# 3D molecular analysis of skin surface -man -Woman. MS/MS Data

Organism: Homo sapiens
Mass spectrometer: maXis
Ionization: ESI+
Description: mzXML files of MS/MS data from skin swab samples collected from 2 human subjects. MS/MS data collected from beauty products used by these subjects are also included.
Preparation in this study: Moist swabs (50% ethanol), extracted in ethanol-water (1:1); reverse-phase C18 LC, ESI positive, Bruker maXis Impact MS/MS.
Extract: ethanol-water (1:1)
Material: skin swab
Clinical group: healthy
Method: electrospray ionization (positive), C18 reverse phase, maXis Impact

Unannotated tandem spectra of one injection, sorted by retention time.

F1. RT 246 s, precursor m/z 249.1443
105.0712;14
135.0468;12
135.0829;16
143.0491;16
184.0827;12
200.0952;12
201.1270;15
231.2784;14
232.0873;24
249.1463;100

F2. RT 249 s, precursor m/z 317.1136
107.0801;20
110.9808;22
115.0367;22
149.0600;56
163.0039;23
187.0843;27
275.8899;23
283.0903;25
283.1773;34
317.1111;100

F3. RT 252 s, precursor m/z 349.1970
123.0422;23
167.1132;25
189.1059;23
203.0739;24
223.1129;22
270.1350;23
313.1014;22
314.1976;27
347.1819;52
349.2004;100

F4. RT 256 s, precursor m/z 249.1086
102.0930;8
107.0471;10
141.0920;10
177.0332;10
200.1037;9
219.0937;10
229.0862;9
231.1665;11
247.1343;13
249.1100;100

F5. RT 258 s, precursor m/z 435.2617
175.1104;32
193.0796;35
270.1344;31
325.1769;33
326.1735;37
375.1626;34
391.6862;39
432.2399;33
433.2586;100
435.2678;87

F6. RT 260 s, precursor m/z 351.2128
137.1015;6
150.9392;7
166.0725;5
211.1373;9
250.1075;6
277.1506;6
277.2069;6
349.1618;7
349.2000;22
351.2142;100

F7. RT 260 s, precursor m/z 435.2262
142.0771;64
151.0786;70
181.0813;66
273.1689;69
311.1984;66
341.2066;69
397.2879;77
399.2143;75
425.3913;78
433.2613;100

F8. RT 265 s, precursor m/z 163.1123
99.0616;71
106.0344;67
107.0595;60
110.0414;72
120.0993;68
127.0934;72
128.1026;78
132.9618;47
140.0585;100
151.0666;56

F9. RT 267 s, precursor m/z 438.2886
143.1064;69
151.0641;80
259.1686;85
319.8318;100
328.1035;85
352.2060;74
380.1721;82
430.1711;74
436.2375;69
436.3729;78

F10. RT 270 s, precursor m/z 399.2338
130.1108;29
192.0471;25
211.9153;29
224.1637;30
249.1143;25
296.1507;24
315.1686;24
361.2687;26
397.2197;29
399.2336;100

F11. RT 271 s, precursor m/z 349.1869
105.1448;58
154.9962;67
181.0843;54
185.0959;89
185.1287;59
293.1817;55
308.0750;67
333.2128;75
347.1484;100
347.1826;88

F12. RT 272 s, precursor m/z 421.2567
99.0399;54
160.1351;73
179.0411;47
206.0914;48
221.0840;55
233.0649;47
261.1657;47
376.1856;49
401.3493;55
419.2392;100

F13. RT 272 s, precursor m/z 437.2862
109.0623;17
133.0950;16
189.0961;18
212.9944;16
251.1635;19
311.1216;17
319.1667;18
417.2296;17
435.2317;16
437.2825;100

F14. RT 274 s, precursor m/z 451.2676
145.0271;17
163.0726;17
261.1148;25
323.2653;19
362.2234;17
370.1491;21
431.2699;21
449.2490;43
449.3399;18
451.2718;100

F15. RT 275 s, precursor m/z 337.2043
82.0819;42
88.0806;37
100.1123;39
167.0925;39
210.1082;39
254.1118;42
293.1815;39
335.1487;40
335.2128;43
337.2001;100

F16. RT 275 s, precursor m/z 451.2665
90.9846;33
143.0278;33
184.9805;33
243.1254;35
309.2042;31
333.2248;33
357.2141;31
359.1126;31
449.2542;98
451.2650;100

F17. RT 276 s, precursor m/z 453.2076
196.9574;14
286.3347;17
336.0796;14
349.1984;16
400.2816;23
419.3180;16
439.5014;15
451.2178;16
451.2661;29
453.2126;100

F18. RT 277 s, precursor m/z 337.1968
105.0346;23
144.0294;30
149.0577;23
163.0752;26
197.0077;27
241.1125;26
266.2011;27
301.2209;24
335.1917;40
337.1985;100

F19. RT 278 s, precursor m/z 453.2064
121.1026;34
190.0634;36
221.1105;30
262.1281;34
307.1496;30
341.1444;32
441.2636;32
451.2297;43
451.2641;100
453.2084;90

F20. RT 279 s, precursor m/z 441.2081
195.0622;9
209.1656;8
250.0824;11
265.1398;9
279.0858;8
391.2494;10
398.8129;10
403.2531;9
439.2563;12
441.2100;100

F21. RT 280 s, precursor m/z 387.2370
185.0398;26
203.0679;28
226.1493;26
227.1178;29
252.1324;26
325.1967;27
335.1784;31
385.1788;36
385.2545;37
387.2374;100

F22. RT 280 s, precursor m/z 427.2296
120.8487;7
173.1016;8
310.1674;9
316.1550;8
389.2580;8
407.6901;10
413.2144;10
424.0424;7
425.2497;14
427.2269;100

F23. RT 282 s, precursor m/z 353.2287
165.0611;16
295.2299;13
301.0619;14
301.0895;13
306.1738;15
330.1221;14
331.3057;14
351.1238;15
351.2085;24
353.2302;100

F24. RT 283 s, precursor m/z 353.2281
129.0776;15
133.0972;15
202.0908;14
235.0929;13
277.2238;17
310.2025;13
337.1566;16
351.2181;21
351.2543;13
353.2293;100

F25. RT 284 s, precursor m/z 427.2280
131.0524;12
161.0961;12
167.0642;12
261.1013;16
262.1089;14
287.1029;13
295.1889;12
425.2212;19
425.2500;30
427.2284;100

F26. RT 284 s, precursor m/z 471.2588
101.0585;31
143.1112;32
161.1416;32
165.1302;36
173.0702;41
261.1125;100
323.1900;32
336.7401;37
339.1403;35
468.3284;32

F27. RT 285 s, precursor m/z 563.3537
232.1359;79
319.1843;50
339.2281;53
359.0320;64
373.1880;50
401.2693;49
445.2947;47
519.2846;57
560.3175;49
561.3345;100

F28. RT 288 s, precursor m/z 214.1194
129.0211;34
149.1281;26
151.9388;29
212.1818;16
214.1172;100

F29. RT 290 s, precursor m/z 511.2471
125.0994;37
185.0995;31
186.0240;32
377.1820;34
377.2438;46
451.2956;32
464.1551;34
477.2238;44
509.2736;65
511.2524;100

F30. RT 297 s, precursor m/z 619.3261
201.0084;8
253.2208;9
302.6730;10
365.0925;11
366.1162;10
457.2746;19
488.0825;9
615.6984;10
616.3702;10
619.3272;100
